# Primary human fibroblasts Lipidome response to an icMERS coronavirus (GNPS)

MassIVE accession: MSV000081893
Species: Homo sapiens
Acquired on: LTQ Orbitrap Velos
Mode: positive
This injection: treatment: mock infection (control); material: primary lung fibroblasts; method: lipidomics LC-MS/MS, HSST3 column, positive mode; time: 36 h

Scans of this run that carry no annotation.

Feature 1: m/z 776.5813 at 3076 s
ion 184.0499: 999
ion 504.4410: 22
ion 512.3679: 23
ion 577.5834: 22
ion 591.6652: 143
ion 635.6129: 140
ion 758.7352: 48

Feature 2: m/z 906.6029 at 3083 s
ion 184.0272: 380
ion 310.1571: 169
ion 364.3133: 200
ion 429.1549: 222
ion 639.8473: 189
ion 640.7863: 483
ion 651.7709: 207
ion 720.6361: 999
ion 874.7776: 387
ion 888.8527: 581

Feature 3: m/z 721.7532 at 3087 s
ion 124.9998: 54
ion 184.0731: 999
ion 185.0767: 253
ion 186.0774: 149
ion 187.0810: 21

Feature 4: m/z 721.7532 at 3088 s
ion 184.0421: 325
ion 184.9934: 122
ion 186.0483: 85
ion 336.2513: 209
ion 337.2546: 125
ion 354.3849: 60
ion 368.4554: 999
ion 385.3013: 78
ion 386.3107: 88
ion 703.5488: 204

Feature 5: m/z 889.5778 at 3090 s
ion 184.0730: 999
ion 233.0681: 241
ion 265.0927: 108
ion 283.0837: 55
ion 289.2522: 102
ion 298.9914: 132
ion 317.0644: 64
ion 345.2759: 142
ion 621.4880: 59
ion 629.5445: 92

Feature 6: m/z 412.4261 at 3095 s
ion 301.2914: 254
ion 313.3560: 64
ion 324.3961: 67
ion 352.3933: 70
ion 357.4407: 90
ion 367.3219: 57
ion 368.4264: 76
ion 370.4572: 337
ion 394.4317: 999
ion 395.3877: 833

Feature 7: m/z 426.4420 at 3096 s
ion 370.3975: 33
ion 384.4341: 24
ion 391.4011: 23
ion 396.4738: 23
ion 408.4539: 999
ion 409.3496: 150
ion 426.4482: 118

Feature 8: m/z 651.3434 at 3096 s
ion 277.3132: 69
ion 295.3174: 700
ion 322.0394: 323
ion 341.3552: 36
ion 591.7126: 35
ion 593.3669: 28
ion 594.5259: 44
ion 595.5121: 54
ion 632.8687: 91
ion 634.2861: 999

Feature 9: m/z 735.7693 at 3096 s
ion 124.9997: 38
ion 184.0730: 816
ion 185.0766: 137
ion 186.0773: 34
ion 368.3884: 999

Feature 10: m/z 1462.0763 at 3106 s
ion 706.6505: 848
ion 720.6878: 119
ion 730.6681: 31
ion 732.7482: 49
ion 744.7222: 21
ion 756.6789: 999
ion 770.7306: 116
ion 889.7592: 53
ion 939.8700: 49
ion 1403.2472: 71

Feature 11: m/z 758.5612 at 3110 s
ion 184.0536: 999
ion 185.0158: 239
ion 186.0279: 98
ion 281.0655: 107
ion 341.1042: 24
ion 355.0776: 22
ion 429.1123: 80
ion 503.1371: 150
ion 740.7220: 26

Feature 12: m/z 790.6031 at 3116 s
ion 184.0739: 76
ion 603.7092: 79
ion 604.6896: 110
ion 605.6694: 999
ion 606.6175: 24
ion 649.6241: 682
ion 731.6066: 26
ion 732.6926: 69

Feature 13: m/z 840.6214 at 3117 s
ion 653.6849: 95
ion 654.6737: 152
ion 655.6709: 999
ion 657.4785: 25
ion 699.6438: 111
ion 709.7313: 32
ion 742.5767: 26
ion 755.7427: 37
ion 781.6825: 69
ion 822.8307: 48

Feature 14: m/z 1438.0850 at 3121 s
ion 706.0249: 59
ion 706.6915: 879
ion 707.6779: 31
ion 720.6755: 133
ion 732.6604: 999
ion 733.6571: 35
ion 746.7119: 136
ion 889.7775: 45
ion 915.7509: 80
ion 1379.2012: 55

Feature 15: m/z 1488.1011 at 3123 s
ion 706.7184: 559
ion 720.6729: 117
ion 732.7064: 874
ion 746.7521: 118
ion 755.8306: 135
ion 756.7162: 999
ion 770.7301: 159
ion 782.7576: 763
ion 796.7612: 112
ion 1429.4138: 100

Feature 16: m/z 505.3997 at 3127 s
ion 405.4688: 215
ion 417.2420: 264
ion 418.4931: 213
ion 445.5312: 521
ion 447.4998: 548
ion 449.3977: 760
ion 459.5626: 258
ion 473.5748: 999
ion 488.4992: 338
ion 497.1308: 414

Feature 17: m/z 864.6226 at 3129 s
ion 540.6750: 228
ion 679.7203: 78
ion 702.7439: 37
ion 732.7579: 190
ion 733.7024: 999
ion 806.7533: 31
ion 846.8451: 21

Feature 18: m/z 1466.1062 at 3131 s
ion 732.7108: 825
ion 733.6881: 999
ion 734.6721: 229
ion 746.7279: 120
ion 747.7135: 143
ion 748.7070: 36
ion 915.7625: 40
ion 916.7529: 61
ion 1406.2538: 47
ion 1407.3480: 29

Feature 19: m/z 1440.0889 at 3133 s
ion 706.7266: 797
ion 707.6962: 838
ion 708.6879: 250
ion 720.6696: 119
ion 721.6941: 125
ion 732.7209: 792
ion 733.7057: 999
ion 734.6785: 355
ion 747.7083: 149
ion 916.8103: 157

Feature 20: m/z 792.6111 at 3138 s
ion 146.9815: 171
ion 184.0730: 999
ion 185.0763: 50
ion 587.5036: 69
ion 609.4835: 270
ion 651.5279: 29
ion 733.4777: 112

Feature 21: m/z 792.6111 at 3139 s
ion 183.9887: 152
ion 605.6511: 56
ion 607.6464: 79
ion 609.5407: 258
ion 650.6271: 36
ion 651.6465: 300
ion 732.9165: 49
ion 733.5640: 999
ion 734.5342: 54
ion 774.7335: 100

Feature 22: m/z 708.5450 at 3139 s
ion 124.9998: 30
ion 184.0732: 999
ion 185.0768: 255
ion 186.0774: 122

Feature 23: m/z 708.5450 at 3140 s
ion 184.0303: 999
ion 185.0032: 229
ion 186.0216: 53
ion 309.2924: 26
ion 368.3926: 81
ion 423.3737: 165
ion 424.3719: 34

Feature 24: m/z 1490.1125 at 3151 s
ion 732.6533: 976
ion 733.6276: 138
ion 746.6606: 148
ion 756.7109: 117
ion 757.7335: 159
ion 758.6810: 999
ion 772.7086: 139
ion 915.7263: 54
ion 941.8737: 55
ion 1431.2512: 53

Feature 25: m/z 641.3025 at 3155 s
ion 249.1971: 30
ion 267.2277: 557
ion 339.9917: 215
ion 355.4177: 21
ion 368.3852: 63
ion 622.8196: 50
ion 624.2467: 999

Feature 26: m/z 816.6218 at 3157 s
ion 184.0217: 179
ion 629.7789: 125
ion 630.7238: 182
ion 631.6562: 999
ion 633.6074: 61
ion 675.6968: 69
ion 757.6895: 397
ion 758.7488: 51
ion 798.7526: 111
ion 799.8228: 77

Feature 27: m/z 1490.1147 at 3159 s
ion 98.9842: 33
ion 124.9998: 101
ion 184.0733: 999
ion 185.0769: 114
ion 186.0775: 26

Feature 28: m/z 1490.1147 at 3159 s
ion 732.6995: 837
ion 733.6849: 899
ion 734.6863: 210
ion 746.7145: 105
ion 747.7081: 146
ion 758.6908: 795
ion 759.6879: 999
ion 760.6726: 277
ion 772.7260: 107
ion 773.7267: 151

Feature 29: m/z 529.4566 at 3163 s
ion 220.1644: 121
ion 283.3506: 126
ion 324.3901: 111
ion 413.3426: 140
ion 473.4827: 254
ion 483.5303: 127
ion 493.5388: 116
ion 510.7329: 457
ion 511.5669: 999
ion 512.4916: 246

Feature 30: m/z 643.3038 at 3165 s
ion 267.3319: 315
ion 269.3138: 107
ion 340.0997: 49
ion 341.1357: 30
ion 342.0837: 124
ion 624.7262: 46
ion 626.2662: 999

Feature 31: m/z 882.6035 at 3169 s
ion 184.0453: 999
ion 308.0864: 196
ion 626.6357: 313
ion 627.6052: 682
ion 765.8264: 193
ion 795.6508: 167
ion 822.6608: 191
ion 824.6438: 255
ion 864.8654: 527
ion 865.8632: 194

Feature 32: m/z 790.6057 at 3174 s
ion 184.0982: 230
ion 603.6927: 70
ion 604.8014: 68
ion 605.6827: 600
ion 606.7136: 25
ion 649.6410: 651
ion 650.6210: 20
ion 731.6937: 33
ion 732.6910: 999
ion 772.8220: 62

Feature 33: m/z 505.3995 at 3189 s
ion 281.1584: 311
ion 282.1712: 235
ion 283.1966: 549
ion 403.6595: 244
ion 417.3778: 382
ion 447.5166: 539
ion 449.4682: 999
ion 469.6652: 623
ion 477.5620: 274
ion 497.2138: 446

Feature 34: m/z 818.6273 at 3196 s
ion 184.0525: 152
ion 631.7399: 82
ion 633.7198: 213
ion 635.6475: 164
ion 649.7195: 68
ion 677.6826: 253
ion 759.6345: 999
ion 760.6908: 115
ion 800.8813: 161
ion 801.8799: 82

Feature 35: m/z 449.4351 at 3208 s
ion 253.2384: 188
ion 267.2940: 235
ion 281.3005: 245
ion 295.3099: 217
ion 309.3523: 324
ion 323.3319: 265
ion 337.3930: 216
ion 351.3792: 196
ion 365.4271: 269
ion 431.5005: 999

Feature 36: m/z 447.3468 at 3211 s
ion 85.1111: 124
ion 99.1218: 122
ion 141.1227: 629
ion 149.0423: 42
ion 287.8465: 25
ion 289.1511: 999
ion 307.2293: 315
ion 431.1597: 45

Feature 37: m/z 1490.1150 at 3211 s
ion 732.6996: 895
ion 733.6359: 29
ion 746.7155: 143
ion 758.7054: 999
ion 759.6883: 25
ion 772.7256: 134
ion 915.7601: 61
ion 941.8154: 64
ion 1431.2800: 50

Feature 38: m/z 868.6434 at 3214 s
ion 184.0734: 999
ion 200.7844: 67
ion 207.9981: 87
ion 227.2005: 128
ion 233.0682: 268
ion 246.0883: 682
ion 255.2328: 123
ion 656.6907: 66
ion 685.5117: 97
ion 726.5117: 69

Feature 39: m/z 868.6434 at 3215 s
ion 246.1378: 350
ion 613.7295: 742
ion 683.8662: 841
ion 685.6617: 257
ion 808.7186: 392
ion 809.7052: 880
ion 810.8326: 896
ion 836.9135: 659
ion 850.9039: 999
ion 851.8304: 505

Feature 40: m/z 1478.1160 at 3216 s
ion 720.7009: 870
ion 732.7427: 110
ion 734.7791: 140
ion 746.7216: 128
ion 758.7175: 999
ion 759.7809: 49
ion 772.7511: 158
ion 903.8066: 52
ion 941.9913: 49
ion 1419.3134: 66

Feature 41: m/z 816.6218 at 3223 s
ion 184.0324: 115
ion 629.7401: 98
ion 630.6837: 149
ion 631.6470: 999
ion 675.6915: 433
ion 718.8679: 29
ion 757.6798: 87
ion 758.7095: 151
ion 798.8851: 48
ion 799.7291: 51

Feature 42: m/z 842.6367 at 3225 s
ion 184.1094: 39
ion 655.6259: 108
ion 656.6322: 159
ion 657.6759: 999
ion 659.7278: 25
ion 701.7649: 31
ion 783.6422: 148
ion 784.7081: 39
ion 824.8180: 49
ion 825.7358: 24

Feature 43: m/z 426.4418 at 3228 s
ion 155.1456: 127
ion 243.0513: 63
ion 259.2302: 258
ion 296.3229: 94
ion 353.3776: 73
ion 354.6828: 93
ion 369.4477: 85
ion 384.4589: 61
ion 409.4749: 999
ion 418.4040: 71

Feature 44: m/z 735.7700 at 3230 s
ion 184.0730: 999
ion 185.0764: 265
ion 186.0773: 257
ion 187.0807: 69
ion 368.3882: 583
ion 369.3911: 540
ion 387.2870: 46

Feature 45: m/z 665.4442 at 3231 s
ion 106.8880: 73
ion 184.0731: 999
ion 185.0771: 128
ion 303.2505: 63
ion 309.2788: 884
ion 310.2861: 91
ion 371.0434: 87
ion 572.2306: 70
ion 603.6293: 62
ion 648.5598: 72

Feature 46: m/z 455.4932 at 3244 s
ion 187.1320: 151
ion 203.2424: 28
ion 394.7951: 101
ion 395.4799: 999
ion 399.3757: 72
ion 402.4845: 25
ion 419.3886: 40
ion 420.4620: 187
ion 437.4362: 252
ion 438.4586: 250

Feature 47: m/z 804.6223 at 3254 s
ion 124.9997: 55
ion 146.9815: 167
ion 179.9816: 50
ion 184.0729: 999
ion 621.4827: 101

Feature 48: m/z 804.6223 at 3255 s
ion 184.0636: 124
ion 605.7107: 104
ion 619.7617: 50
ion 621.6665: 153
ion 663.6493: 186
ion 745.5912: 999
ion 746.5189: 49
ion 761.5577: 519
ion 786.8605: 90
ion 787.7968: 36

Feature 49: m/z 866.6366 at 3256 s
ion 610.7264: 57
ion 611.7402: 120
ion 681.0040: 81
ion 681.7465: 999
ion 725.7852: 104
ion 735.7262: 68
ion 749.8156: 73
ion 806.8160: 76
ion 808.8834: 117
ion 848.9534: 198

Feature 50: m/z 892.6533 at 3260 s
ion 707.7721: 945
ion 747.7014: 601
ion 760.7236: 358
ion 761.7275: 828
ion 807.7129: 248
ion 832.9338: 198
ion 834.6901: 404
ion 860.7710: 210
ion 874.8416: 999
ion 875.8256: 325

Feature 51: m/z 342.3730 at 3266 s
ion 236.1423: 59
ion 238.2049: 70
ion 253.2972: 63
ion 272.2853: 62
ion 275.3245: 49
ion 282.2581: 51
ion 296.2951: 124
ion 314.3073: 59
ion 325.3652: 999
ion 327.1464: 96

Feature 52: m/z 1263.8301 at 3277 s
ion 488.4641: 371
ion 632.8721: 372
ion 863.6274: 312
ion 957.1548: 410
ion 969.8468: 325
ion 970.9733: 464
ion 973.0331: 999
ion 1007.9530: 323
ion 1178.8999: 377
ion 1246.2173: 666

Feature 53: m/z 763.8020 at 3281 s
ion 164.0086: 24
ion 184.0732: 999
ion 185.0767: 184
ion 186.0774: 54
ion 382.4039: 606
ion 387.2891: 36
ion 388.2912: 21
ion 578.5187: 28
ion 623.4943: 21

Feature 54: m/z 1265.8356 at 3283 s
ion 310.3142: 999
ion 335.3687: 160
ion 441.4750: 203
ion 570.8218: 156
ion 647.9144: 166
ion 940.7529: 240
ion 1050.9309: 222
ion 1056.3062: 192
ion 1206.0999: 195
ion 1249.1599: 222

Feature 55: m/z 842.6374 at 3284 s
ion 146.9815: 96
ion 184.0730: 999
ion 207.0539: 52
ion 227.1989: 200
ion 255.2309: 134
ion 281.2462: 54
ion 307.2649: 51
ion 657.5768: 55
ion 659.4937: 78
ion 701.5585: 55

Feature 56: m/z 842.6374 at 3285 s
ion 184.1312: 52
ion 227.2547: 67
ion 576.6276: 45
ion 655.6528: 82
ion 656.8077: 150
ion 657.7134: 999
ion 701.6775: 745
ion 783.5616: 241
ion 784.7427: 152
ion 825.0458: 125

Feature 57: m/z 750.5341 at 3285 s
ion 184.0755: 58
ion 364.3337: 777
ion 365.3125: 999
ion 366.2935: 453
ion 385.3374: 201
ion 386.3305: 400
ion 387.3337: 246
ion 390.3254: 102
ion 731.6826: 78
ion 732.6743: 466

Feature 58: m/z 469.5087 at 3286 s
ion 283.1733: 45
ion 297.1291: 39
ion 329.2917: 132
ion 330.2684: 69
ion 382.4440: 48
ion 409.4065: 77
ion 433.4461: 50
ion 441.1652: 50
ion 451.4704: 380
ion 452.5482: 999

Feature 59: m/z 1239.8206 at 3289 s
ion 707.7283: 626
ion 765.4249: 534
ion 869.9011: 670
ion 953.5817: 534
ion 997.9204: 626
ion 1181.4406: 999
ion 1184.9701: 904
ion 1203.9889: 716
ion 1208.0800: 577
ion 1221.9230: 611

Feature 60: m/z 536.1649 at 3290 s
ion 149.0450: 525
ion 167.0555: 169
ion 221.0844: 111
ion 223.0636: 106
ion 281.0513: 573
ion 299.0619: 999
ion 341.0180: 77
ion 344.9766: 231
ion 359.0288: 164
ion 415.0367: 435

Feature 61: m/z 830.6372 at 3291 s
ion 95.0858: 63
ion 109.1011: 39
ion 124.9998: 57
ion 146.9815: 999
ion 184.0730: 630
ion 246.0883: 254
ion 247.0914: 87
ion 341.3038: 64
ion 625.5157: 80
ion 647.4992: 321

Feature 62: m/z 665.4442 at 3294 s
ion 184.0542: 214
ion 535.4816: 84
ion 606.7010: 83
ion 607.7147: 179
ion 608.5172: 242
ion 609.5504: 999
ion 630.7158: 311
ion 646.5970: 286
ion 647.6436: 939
ion 648.6667: 297

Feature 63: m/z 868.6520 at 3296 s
ion 262.0927: 48
ion 307.3101: 999
ion 613.7534: 50
ion 683.7990: 200
ion 727.8279: 129
ion 808.6901: 75
ion 809.8203: 64
ion 810.8420: 154
ion 850.8484: 195
ion 851.8297: 142

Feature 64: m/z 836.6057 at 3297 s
ion 184.0437: 999
ion 185.0206: 263
ion 186.0225: 82
ion 227.1738: 189
ion 283.2350: 60
ion 311.3215: 450
ion 649.5946: 82
ion 651.6631: 863
ion 678.6426: 124
ion 694.6311: 79

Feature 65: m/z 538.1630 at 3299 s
ion 149.0447: 721
ion 167.0553: 211
ion 281.0510: 501
ion 282.0512: 238
ion 283.0480: 589
ion 299.0614: 853
ion 300.0619: 415
ion 301.0586: 999
ion 361.0255: 221
ion 417.0342: 986

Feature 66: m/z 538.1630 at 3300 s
ion 281.0535: 77
ion 282.0757: 40
ion 283.0840: 96
ion 504.2962: 20
ion 505.1903: 319
ion 519.6738: 23
ion 521.1348: 999
ion 521.8994: 32

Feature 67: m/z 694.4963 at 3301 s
ion 146.9815: 28
ion 184.0730: 999
ion 185.0766: 255
ion 186.0773: 110
ion 570.5203: 100

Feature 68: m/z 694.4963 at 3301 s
ion 184.0530: 999
ion 185.0389: 213
ion 186.1253: 44
ion 570.6116: 279
ion 607.4724: 43
ion 636.8836: 33
ion 637.5286: 77
ion 638.6170: 67
ion 675.7282: 33
ion 676.7740: 81

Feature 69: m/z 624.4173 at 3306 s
ion 221.1606: 83
ion 536.7128: 121
ion 564.5902: 207
ion 565.4827: 94
ion 566.6472: 292
ion 568.3831: 453
ion 589.7278: 167
ion 592.7615: 102
ion 606.6332: 999
ion 607.5443: 551

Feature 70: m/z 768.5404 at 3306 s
ion 184.0549: 284
ion 184.9987: 45
ion 527.4362: 20
ion 585.5957: 37
ion 625.6851: 49
ion 626.7079: 104
ion 627.6478: 999
ion 628.3268: 43
ion 709.6064: 218

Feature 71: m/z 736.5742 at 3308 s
ion 124.9998: 22
ion 184.0732: 999
ion 185.0769: 248
ion 186.0776: 101

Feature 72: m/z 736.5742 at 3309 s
ion 184.0503: 999
ion 185.0047: 293
ion 186.0014: 112
ion 359.3020: 30
ion 378.3711: 84
ion 612.6874: 32
ion 718.6283: 49

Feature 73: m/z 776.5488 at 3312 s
ion 184.0304: 135
ion 385.3160: 171
ion 386.3189: 287
ion 387.3210: 221
ion 390.3305: 754
ion 391.3120: 999
ion 392.3195: 514
ion 635.6340: 73
ion 757.7053: 114
ion 758.6975: 393

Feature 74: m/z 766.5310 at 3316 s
ion 95.0856: 25
ion 124.9999: 27
ion 184.0733: 999
ion 341.3048: 104
ion 625.5192: 129

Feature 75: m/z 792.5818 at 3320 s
ion 184.0313: 999
ion 255.2248: 53
ion 283.2649: 59
ion 526.4772: 49
ion 552.4463: 70
ion 606.6683: 30
ion 607.6804: 150
ion 612.7382: 45
ion 651.6227: 644

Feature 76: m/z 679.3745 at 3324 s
ion 305.3479: 53
ion 322.0533: 136
ion 323.3505: 303
ion 511.4135: 32
ion 567.4379: 266
ion 622.8391: 80
ion 623.5188: 999
ion 660.7755: 29
ion 661.8240: 155
ion 662.5059: 221

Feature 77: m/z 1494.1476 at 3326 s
ion 734.6912: 917
ion 735.6939: 51
ion 748.7120: 124
ion 759.8611: 39
ion 760.7365: 999
ion 761.6906: 53
ion 774.7188: 145
ion 917.7255: 52
ion 943.7700: 62
ion 1435.2955: 49

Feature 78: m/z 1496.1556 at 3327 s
ion 734.7262: 819
ion 735.7319: 923
ion 736.7165: 214
ion 748.7568: 120
ion 749.7535: 148
ion 760.7671: 839
ion 761.7362: 999
ion 762.7166: 247
ion 774.7537: 106
ion 775.7717: 156

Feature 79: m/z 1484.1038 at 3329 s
ion 735.8281: 233
ion 736.7805: 144
ion 747.6572: 112
ion 748.7537: 171
ion 749.8826: 196
ion 750.8536: 91
ion 760.7459: 999
ion 763.8994: 78
ion 766.6960: 70
ion 768.8365: 100

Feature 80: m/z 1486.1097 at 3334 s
ion 718.8140: 336
ion 726.6225: 100
ion 732.8263: 173
ion 735.8900: 97
ion 756.7964: 101
ion 760.8157: 473
ion 761.7634: 879
ion 762.7936: 824
ion 768.7969: 999
ion 782.7513: 335

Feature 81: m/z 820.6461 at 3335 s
ion 184.0181: 999
ion 185.0206: 154
ion 186.0593: 83
ion 637.6660: 170
ion 678.7021: 105
ion 679.7179: 612
ion 760.8484: 55
ion 761.7120: 888
ion 762.7529: 62
ion 802.9009: 81

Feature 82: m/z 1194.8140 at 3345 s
ion 563.3533: 170
ion 619.3816: 205
ion 675.4594: 376
ion 729.3264: 631
ion 731.5553: 552
ion 784.7325: 235
ion 785.4396: 729
ion 841.4161: 999
ion 897.0239: 164
ion 897.6611: 334

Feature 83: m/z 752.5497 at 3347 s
ion 364.2973: 819
ion 365.3077: 980
ion 366.3141: 509
ion 387.4459: 194
ion 388.3544: 404
ion 389.3816: 384
ion 390.3333: 365
ion 391.3105: 602
ion 392.3143: 398
ion 734.6705: 999

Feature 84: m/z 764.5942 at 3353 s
ion 124.9997: 60
ion 127.0039: 20
ion 184.0731: 999
ion 185.0767: 412
ion 186.0773: 442
ion 187.0808: 107

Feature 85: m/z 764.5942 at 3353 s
ion 184.0165: 999
ion 185.0224: 485
ion 186.0434: 479
ion 187.0319: 115
ion 188.0926: 24
ion 623.7062: 55
ion 705.7111: 39
ion 721.6992: 25
ion 746.7627: 22

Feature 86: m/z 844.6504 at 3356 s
ion 184.1379: 165
ion 505.5166: 78
ion 562.5016: 84
ion 589.7769: 77
ion 659.8306: 577
ion 703.7590: 999
ion 784.7095: 213
ion 785.6805: 681
ion 786.8134: 328
ion 826.7357: 305

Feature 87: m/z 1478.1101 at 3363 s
ion 716.7071: 39
ion 717.9434: 101
ion 718.6971: 999
ion 732.7582: 116
ion 744.7423: 38
ion 760.7283: 855
ion 761.6483: 61
ion 774.6835: 174
ion 943.8345: 99
ion 1419.3895: 46

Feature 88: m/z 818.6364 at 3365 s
ion 184.0845: 709
ion 281.2109: 71
ion 309.3685: 56
ion 552.4785: 69
ion 631.8749: 45
ion 633.8172: 143
ion 677.7238: 609
ion 759.6489: 146
ion 760.8076: 999
ion 800.9282: 60

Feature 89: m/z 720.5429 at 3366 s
ion 184.0479: 874
ion 184.9788: 168
ion 186.1042: 40
ion 577.7180: 122
ion 578.6735: 407
ion 579.6584: 999
ion 580.4865: 24
ion 702.6732: 33

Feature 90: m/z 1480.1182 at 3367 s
ion 718.7003: 830
ion 719.7194: 999
ion 720.6710: 497
ion 734.6906: 279
ion 746.7677: 197
ion 760.7452: 949
ion 761.7250: 938
ion 762.7430: 452
ion 774.7594: 132
ion 775.7557: 153

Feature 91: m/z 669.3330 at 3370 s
ion 277.2514: 88
ion 295.2721: 766
ion 340.0333: 258
ion 650.2028: 32
ion 650.8360: 46
ion 652.2345: 999

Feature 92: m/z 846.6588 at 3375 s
ion 146.9815: 48
ion 184.0729: 999
ion 246.0887: 55
ion 281.2468: 155
ion 282.2500: 154
ion 309.2780: 152
ion 310.2817: 70
ion 311.2867: 49
ion 340.9166: 38
ion 591.5332: 254

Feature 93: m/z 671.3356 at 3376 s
ion 277.2537: 70
ion 279.3503: 27
ion 295.2801: 403
ion 296.2679: 175
ion 297.3360: 171
ion 340.1188: 66
ion 341.0254: 44
ion 342.0191: 131
ion 653.2405: 156
ion 654.3311: 999

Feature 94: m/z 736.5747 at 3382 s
ion 184.0730: 999
ion 185.0766: 246
ion 186.0773: 110
ion 736.5732: 46

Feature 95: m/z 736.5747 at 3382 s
ion 184.0375: 999
ion 185.0229: 357
ion 186.0496: 108
ion 556.6519: 35

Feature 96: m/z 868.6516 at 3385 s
ion 246.1470: 97
ion 309.3246: 67
ion 504.4183: 106
ion 613.6913: 109
ion 683.7201: 999
ion 685.6494: 68
ion 727.8190: 77
ion 809.7234: 146
ion 810.7883: 401
ion 850.8621: 232

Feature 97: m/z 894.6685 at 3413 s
ion 639.7602: 264
ion 709.8455: 355
ion 711.6818: 132
ion 761.8715: 151
ion 762.7437: 414
ion 763.7521: 999
ion 835.8807: 210
ion 836.8380: 350
ion 876.7963: 367
ion 877.8746: 105

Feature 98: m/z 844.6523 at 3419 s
ion 184.0956: 99
ion 281.3060: 49
ion 562.4300: 53
ion 599.6046: 53
ion 659.7830: 586
ion 703.7017: 289
ion 785.7473: 169
ion 786.7380: 999
ion 799.0510: 66
ion 826.7698: 175

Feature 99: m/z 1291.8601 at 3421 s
ion 654.9365: 45
ion 998.1116: 150
ion 999.0253: 404
ion 999.9279: 846
ion 1000.9362: 999
ion 1040.8364: 41
ion 1089.0638: 46
ion 1248.1938: 66
ion 1257.0204: 106
ion 1274.1589: 222

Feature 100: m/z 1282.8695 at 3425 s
ion 1009.0822: 289
ion 1025.8160: 343
ion 1026.9377: 405
ion 1039.1831: 296
ion 1050.5715: 436
ion 1095.6147: 336
ion 1163.0228: 315
ion 1193.1630: 280
ion 1264.4519: 851
ion 1265.2621: 999

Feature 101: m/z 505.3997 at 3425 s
ion 235.2204: 105
ion 266.3356: 145
ion 281.1556: 76
ion 284.2996: 53
ion 323.4020: 67
ion 446.5165: 60
ion 447.4070: 61
ion 459.4917: 93
ion 469.6768: 106
ion 487.5457: 999

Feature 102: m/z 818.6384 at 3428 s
ion 183.9997: 543
ion 552.4550: 46
ion 633.6511: 999
ion 677.6210: 541
ion 758.6989: 45
ion 759.6353: 260
ion 760.7029: 96
ion 775.6005: 221
ion 800.8385: 250
ion 801.9314: 49

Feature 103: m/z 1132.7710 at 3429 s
ion 309.3373: 999
ion 476.3676: 226
ion 851.1417: 257
ion 906.9651: 293
ion 1021.0457: 271
ion 1073.2028: 250
ion 1074.0317: 246
ion 1089.0861: 453
ion 1101.2887: 258
ion 1115.0563: 441

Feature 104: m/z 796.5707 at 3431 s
ion 184.0648: 176
ion 264.2728: 79
ion 265.2868: 55
ion 615.7543: 154
ion 616.7843: 110
ion 633.7996: 49
ion 653.6916: 75
ion 654.7277: 136
ion 655.6803: 999
ion 737.6437: 211

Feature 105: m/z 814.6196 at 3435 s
ion 184.0054: 999
ion 184.9953: 268
ion 186.0020: 98
ion 629.6464: 225
ion 673.6078: 20
ion 716.6987: 22
ion 755.6068: 78
ion 771.6003: 39
ion 796.8074: 53

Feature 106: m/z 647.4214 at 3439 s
ion 479.2330: 78
ion 535.2955: 523
ion 591.3589: 999
ion 647.4217: 880

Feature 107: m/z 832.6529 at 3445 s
ion 124.9998: 26
ion 146.9816: 280
ion 184.0731: 999
ion 246.0883: 30
ion 341.3047: 37
ion 355.0690: 28
ion 489.2380: 21
ion 627.5341: 92
ion 649.5143: 518
ion 773.5044: 91

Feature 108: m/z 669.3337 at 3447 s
ion 277.2812: 95
ion 295.2958: 619
ion 311.3166: 48
ion 340.0410: 203
ion 482.5805: 33
ion 552.8369: 54
ion 613.6705: 120
ion 650.6924: 281
ion 652.1763: 999
ion 652.8879: 37

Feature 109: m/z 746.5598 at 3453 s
ion 184.0644: 999
ion 185.0253: 111
ion 185.9887: 33
ion 505.4833: 36
ion 506.5431: 24
ion 603.6611: 37
ion 604.6996: 87
ion 605.6439: 398
ion 703.6542: 25
ion 728.7662: 25

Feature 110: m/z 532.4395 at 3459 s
ion 263.2613: 38
ion 346.3214: 60
ion 458.5143: 38
ion 472.6519: 70
ion 473.4270: 48
ion 476.3920: 60
ion 513.6801: 74
ion 514.5925: 569
ion 515.5094: 999
ion 516.2036: 47

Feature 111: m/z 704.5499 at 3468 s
ion 184.0730: 999
ion 185.0761: 47
ion 313.2734: 50
ion 314.2769: 80
ion 339.2891: 560
ion 340.2926: 994
ion 341.2952: 629
ion 364.2610: 91
ion 365.2643: 134
ion 366.2666: 87

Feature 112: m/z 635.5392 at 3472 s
ion 305.3609: 24
ion 307.3023: 434
ion 309.1901: 30
ion 523.3503: 106
ion 575.6568: 24
ion 579.4271: 999
ion 600.6445: 24
ion 616.8399: 34
ion 617.6748: 176
ion 618.5800: 123

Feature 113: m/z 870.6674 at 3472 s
ion 95.0854: 69
ion 124.9993: 61
ion 184.0732: 999
ion 246.0897: 107
ion 307.2637: 138
ion 309.2776: 328
ion 311.2908: 47
ion 475.4412: 36
ion 524.1331: 41
ion 580.5814: 34

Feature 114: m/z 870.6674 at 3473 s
ion 184.0948: 80
ion 307.3108: 183
ion 309.3225: 368
ion 615.7791: 128
ion 685.7305: 999
ion 729.8037: 448
ion 811.7454: 287
ion 812.8710: 282
ion 852.8480: 686
ion 853.8685: 201

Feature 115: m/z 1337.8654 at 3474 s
ion 647.1619: 376
ion 770.8317: 422
ion 772.9979: 443
ion 786.8079: 568
ion 851.8392: 327
ion 864.9478: 355
ion 970.8033: 790
ion 998.9272: 438
ion 1278.3297: 738
ion 1320.2944: 999

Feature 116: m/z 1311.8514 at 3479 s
ion 588.6058: 220
ion 744.7590: 948
ion 746.7157: 999
ion 760.9032: 490
ion 774.7112: 566
ion 1109.2794: 342
ion 1266.2916: 215
ion 1280.3992: 211
ion 1293.5939: 481
ion 1294.3212: 479

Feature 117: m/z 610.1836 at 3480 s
ion 149.0448: 206
ion 221.0840: 293
ion 239.0946: 194
ion 281.0510: 140
ion 285.0094: 366
ion 299.0616: 263
ion 355.0694: 999
ion 400.9845: 127
ion 415.0362: 106
ion 418.9951: 91

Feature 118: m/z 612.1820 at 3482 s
ion 149.0448: 661
ion 221.0841: 563
ion 239.0946: 392
ion 285.0094: 904
ion 286.0097: 409
ion 287.0066: 679
ion 299.0616: 483
ion 355.0697: 662
ion 356.0704: 394
ion 357.0675: 999
